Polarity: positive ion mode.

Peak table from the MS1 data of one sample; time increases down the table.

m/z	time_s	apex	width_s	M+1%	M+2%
234.065	61	6.7e3	4	-	-
432.239	61	6.6e3	2	-	-
200.076	61	4.7e3	4	-	-
399.111	61	4.7e3	3	-	-
470.184	61	4.6e3	3	25	-
301.143	61	7.8e3	3	16	-
300.005	61	5.9e3	4	-	-
275.090	61	5.5e3	3	-	-
279.097	61	5.7e4	2	-	-
88.953	61	2.2e4	2	-	-
141.002	61	2.1e4	2	-	-
276.068	61	1.4e4	2	-	-
198.940	61	1.4e4	2	-	-
318.879	61	1.1e4	2	-	-
77.038	61	1.1e4	1	-	-
88.022	61	9.6e3	1	-	-
220.876	61	9.0e3	2	-	-
231.910	61	8.5e3	2	-	-
259.993	61	7.8e3	2	-	-
91.054	61	7.4e3	2	-	-
280.096	61	7.2e3	1	-	-
368.847	61	6.4e3	3	-	-
432.553	61	4.7e3	2	-	-
385.129	63	1.9e4	6	17	-
635.137	63	1.0e4	5	27	23
170.066	63	7.6e3	6	18	-
353.018	63	6.3e3	5	27	-
345.032	63	4.7e4	5	24	-
651.105	63	2.3e4	5	22	10
327.056	63	1.7e4	6	25	-
334.044	63	7.6e3	5	22	-
394.015	63	4.5e3	5	31	-
484.116	64	4.2e4	5	16	9
318.069	64	1.6e4	5	36	-
355.074	64	1.3e4	5	-	-
130.050	64	1.2e4	5	-	-
298.571	64	1.2e4	5	28	-
538.125	64	8.9e3	4	23	13
275.569	64	8.4e3	5	-	-
217.707	64	7.4e3	5	-	-
319.066	64	6.2e3	4	35	-
338.041	64	5.3e3	5	30	-
409.087	64	4.6e3	2	22	-
337.042	64	1.3e4	5	41	-
279.096	69	5.4e3	3	-	-
220.023	69	4.7e3	3	-	-
220.023	74	4.4e3	3	-	-
136.063	76	6.1e4	5	6	-
290.086	76	3.0e4	6	11	-
220.026	77	4.8e3	4	-	-
272.936	78	4.4e3	6	-	-
348.070	78	1.1e4	6	12	-
130.967	80	1.2e4	78	-	-
185.116	80	5.3e3	5	-	-
158.028	82	2.4e4	208	-	-
220.026	82	4.6e3	2	-	-
380.112	82	6.3e3	6	17	-
218.151	83	9.8e3	25	15	-
158.961	83	6.2e3	26	-	-
236.073	83	2.6e4	21	-	-
257.979	84	5.7e3	23	-	-
186.049	85	5.1e3	5	-	-
257.975	86	5.0e3	2	-	-
279.096	87	5.3e3	3	-	-
309.044	89	6.5e3	9	-	-
257.979	89	5.8e3	3	-	-
306.081	89	1.2e4	7	-	-
284.099	89	9.4e3	6	-	-
388.042	89	4.4e3	7	-	-
152.058	90	5.6e4	6	5	-
371.051	90	1.3e4	6	-	-
574.162	90	7.8e3	4	27	6
154.022	90	5.2e3	6	19	-
353.041	90	3.8e4	6	-	-
220.999	90	2.7e4	6	-	-
159.027	90	1.5e4	9	-	-
559.392	90	7.9e3	3	-	-
370.027	90	5.0e3	6	-	-
229.155	90	4.7e3	3	-	-
119.036	90	9.6e3	6	-	-
269.086	90	6.8e3	7	-	-
193.004	90	6.5e3	6	-	-
429.069	90	5.7e3	7	17	-
412.076	91	6.0e3	6	-	-
237.989	91	6.0e3	6	-	-
354.043	91	4.7e3	6	-	-
316.055	91	3.1e4	1	12	-
241.982	91	2.7e4	2	-	-
88.953	91	2.0e4	1	-	-
77.039	91	1.2e4	2	-	-
285.104	91	1.2e4	2	-	-
163.028	91	1.1e4	1	-	-
198.941	91	1.0e4	1	-	-
318.880	91	9.1e3	2	-	-
100.112	91	8.5e3	1	-	-
220.875	91	7.4e3	2	-	-
382.076	91	5.7e3	1	-	-
188.917	91	5.7e3	2	-	-
280.096	91	5.5e3	2	-	-
110.009	94	2.4e4	77	-	-
